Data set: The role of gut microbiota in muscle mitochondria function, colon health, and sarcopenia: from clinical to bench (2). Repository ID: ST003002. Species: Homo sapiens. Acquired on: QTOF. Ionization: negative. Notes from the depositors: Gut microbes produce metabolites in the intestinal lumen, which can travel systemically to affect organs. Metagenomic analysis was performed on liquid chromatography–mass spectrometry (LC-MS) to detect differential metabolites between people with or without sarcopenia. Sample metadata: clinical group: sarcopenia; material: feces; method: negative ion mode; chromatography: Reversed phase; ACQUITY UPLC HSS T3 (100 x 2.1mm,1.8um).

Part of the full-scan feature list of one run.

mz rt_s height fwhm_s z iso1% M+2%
101.925 488 3.1e2 12 - - -
241.217 489 6.1e2 3 - - -
549.273 489 2.6e2 4 - - -
538.186 489 9.8e2 3 1 33 -
877.529 489 3.9e2 2 - - -
197.962 489 3.5e2 25 - - -
540.332 489 3.2e2 4 - - -
523.238 490 7.0e2 4 - - -
413.290 490 2.9e2 5 - - -
183.175 490 5.0e2 43 - - -
474.270 491 5.5e2 4 - - -
213.150 491 2.8e2 3 - - -
713.350 492 7.9e2 4 - - -
201.025 492 5.2e2 7 - - -
211.946 492 8.9e2 4 - - -
740.368 492 8.6e2 3 - - -
737.393 492 6.8e2 2 - - -
677.372 492 6.5e2 3 - - -
199.170 492 4.2e2 6 - - -
195.933 493 4.8e2 7 - - -
247.893 493 3.1e2 2 - - -
178.834 493 2.9e2 4 - - -
143.868 493 4.1e2 6 - - -
244.199 493 4.0e2 6 - - -
198.907 493 3.8e2 6 - - -
160.935 493 2.8e2 5 - - -
311.221 493 2.4e2 3 - - -
481.260 494 2.8e2 5 - - -
199.133 494 3.2e2 2 - - -
349.214 494 2.8e2 2 - - -
313.238 495 1.2e3 3 - - -
431.316 495 5.6e2 2 - - -
285.206 495 4.6e2 3 - - -
101.002 495 2.9e2 6 - - -
463.245 495 7.0e2 3 - - -
102.924 496 4.1e2 6 - - -
473.286 496 7.9e2 3 - - -
504.368 496 4.3e2 2 - - -
531.201 497 6.5e2 4 - - -
450.246 497 5.3e2 4 - - -
405.241 497 3.8e2 4 - - -
576.187 497 1.0e3 3 1 32 -
137.892 497 8.5e2 8 - - -
573.194 497 6.1e2 4 - - -
556.120 497 4.5e2 2 - - -
161.914 498 1.6e3 7 - - -
554.122 498 8.9e2 4 - - -
451.239 498 5.2e2 4 - - -
555.221 498 4.3e2 4 - - -
517.306 498 3.6e2 3 - - -
518.145 498 3.4e2 2 - - -
650.864 498 3.3e2 15 - - -
449.242 498 1.7e3 4 - - -
552.124 498 8.7e2 4 - - -
432.260 498 6.3e2 4 - - -
516.148 498 5.0e2 3 - - -
101.924 498 4.2e2 3 - - -
557.312 498 4.1e2 7 - - -
850.607 499 4.3e2 2 - - -
449.289 500 7.3e2 3 - - -
132.900 500 1.1e3 7 - - -
597.175 500 5.4e2 2 - - -
538.350 501 8.6e2 4 1 42 -
534.266 501 7.7e2 3 - - -
535.267 501 4.5e2 3 - - -
895.659 501 9.7e2 3 1 86 -
534.303 501 8.2e2 4 1 51 -
498.325 501 4.9e2 3 - - -
435.329 502 1.1e3 4 - - -
498.297 502 2.8e2 4 - - -
494.293 502 5.5e2 5 - - -
518.338 502 5.1e2 3 - - -
576.253 502 3.8e2 3 - - -
293.211 502 3.2e2 4 - - -
404.246 503 5.3e2 4 - - -
482.293 504 2.6e2 2 - - -
495.367 504 5.1e2 2 - - -
541.337 504 2.5e2 3 - - -
117.020 505 3.4e2 6 - - -
471.241 505 2.8e2 7 - - -
495.277 505 4.0e2 18 - - -
511.272 505 3.0e2 5 - - -
257.819 506 6.8e2 5 - - -
218.876 506 6.3e2 51 - - -
201.025 506 6.3e2 40 - - -
145.864 506 3.4e2 3 - - -
225.926 506 1.0e3 16 - - -
216.880 506 8.3e2 17 - - -
210.949 506 5.8e2 15 - - -
243.790 506 4.0e2 4 - - -
102.923 507 4.1e2 6 - - -
383.326 507 4.1e2 3 - - -
221.842 507 3.5e2 15 - - -
770.860 507 2.7e2 9 - - -
172.884 508 3.7e2 11 - - -
422.267 508 5.7e2 3 - - -
517.305 508 4.6e2 7 - - -
244.199 508 4.1e2 17 - - -
499.306 508 2.8e2 3 - - -
255.232 509 4.1e2 5 - - -
485.302 509 1.5e3 3 1 30 36
512.321 509 1.4e3 3 1 37 -
433.331 509 6.0e2 3 - - -
343.248 509 4.8e2 2 - - -
478.275 510 3.1e2 4 - - -
60.988 511 3.2e2 6 - - -
511.307 511 2.9e2 3 - - -
269.212 511 5.7e2 4 - - -
219.845 511 5.0e2 16 - - -
204.970 511 3.0e2 4 - - -
145.865 511 2.8e2 3 - - -
211.946 512 6.3e2 14 - - -
143.868 512 2.9e2 3 - - -
414.248 513 1.5e3 4 - - -
411.274 513 1.3e3 3 1 27 -
387.229 513 1.1e3 3 - - -
192.958 513 4.9e2 17 - - -
557.316 513 4.7e2 4 - - -
389.227 513 4.3e2 2 - - -
195.932 513 3.9e2 16 - - -
500.912 513 3.5e2 17 - - -
159.939 513 3.5e2 15 - - -
119.947 513 3.1e2 5 - - -
554.343 514 6.2e2 4 - - -
199.902 514 4.9e2 33 - - -
716.367 514 1.5e3 3 1 30 -
197.906 514 1.3e3 14 - - -
653.372 514 9.8e2 3 - - -
771.308 514 7.5e2 3 - - -
201.905 514 3.2e2 14 - - -
247.893 514 2.9e2 4 - - -
530.300 514 2.5e2 2 - - -
689.349 515 1.2e3 4 1 32 38
713.394 515 9.5e2 4 - - -
170.888 515 5.1e2 17 - - -
198.906 515 4.2e2 5 - - -
472.253 515 6.3e2 3 - - -
433.330 515 4.4e2 2 - - -
499.306 515 4.1e2 5 - - -
60.988 515 3.0e2 3 - - -
770.861 516 3.0e2 6 - - -
479.246 516 1.3e3 6 - - -
241.793 516 5.7e2 23 - - -
465.231 516 3.3e2 7 - - -
212.911 516 2.6e2 4 - - -
255.821 517 4.8e2 18 - - -
478.275 517 6.4e2 3 - - -
500.257 517 5.4e2 3 - - -
114.949 517 4.1e2 12 - - -
515.205 518 1.2e3 4 1 39 -
138.019 518 2.5e2 3 - - -
458.065 519 4.2e2 2 - - -
395.153 519 3.5e2 2 - - -
459.164 519 3.2e2 2 - - -
420.092 519 3.1e2 2 - - -
353.186 520 9.6e2 3 - - -
431.201 520 6.7e2 3 - - -
613.442 520 6.5e2 2 - - -
456.068 520 4.3e2 2 - - -
477.137 520 4.7e2 3 - - -
277.216 520 4.5e2 3 - - -
456.190 520 3.5e2 3 - - -
540.334 521 1.6e3 5 1 28 -
537.254 521 1.0e3 5 - - -
905.560 521 9.5e2 3 1 47 -
255.232 521 9.3e2 5 - - -
311.222 522 5.5e2 4 - - -
510.235 522 3.4e2 4 - - -
172.884 523 2.6e2 7 - - -
211.946 524 3.6e2 3 - - -
119.947 524 2.5e2 3 - - -
197.190 525 4.2e2 36 - - -
530.300 526 1.5e3 3 1 29 39
612.258 526 1.1e3 5 1 34 -
480.307 526 7.2e2 4 - - -
329.186 526 6.3e2 3 - - -
409.341 526 3.2e2 2 - - -
356.204 527 1.6e3 3 - - -
353.230 527 1.6e3 4 - - -
766.557 527 1.2e3 3 1 35 -
429.217 527 3.0e2 2 - - -
257.819 527 3.0e2 2 - - -
455.135 527 3.0e2 5 - - -
983.990 528 2.9e2 18 - - -
650.865 530 4.0e2 23 - - -
213.185 530 3.4e2 5 - - -
119.948 530 2.9e2 3 - - -
195.933 530 2.9e2 3 - - -
204.970 530 2.5e2 4 - - -
742.384 531 8.2e2 3 - - -
679.388 531 6.5e2 3 - - -
430.243 531 5.3e2 3 - - -
739.409 531 5.3e2 3 - - -
797.324 531 5.1e2 3 - - -
715.365 532 8.3e2 3 - - -
285.242 532 5.9e2 3 - - -
472.253 532 3.6e2 4 - - -
770.861 532 3.4e2 48 - - -
313.237 533 6.0e2 3 - - -
234.819 533 3.5e2 7 - - -
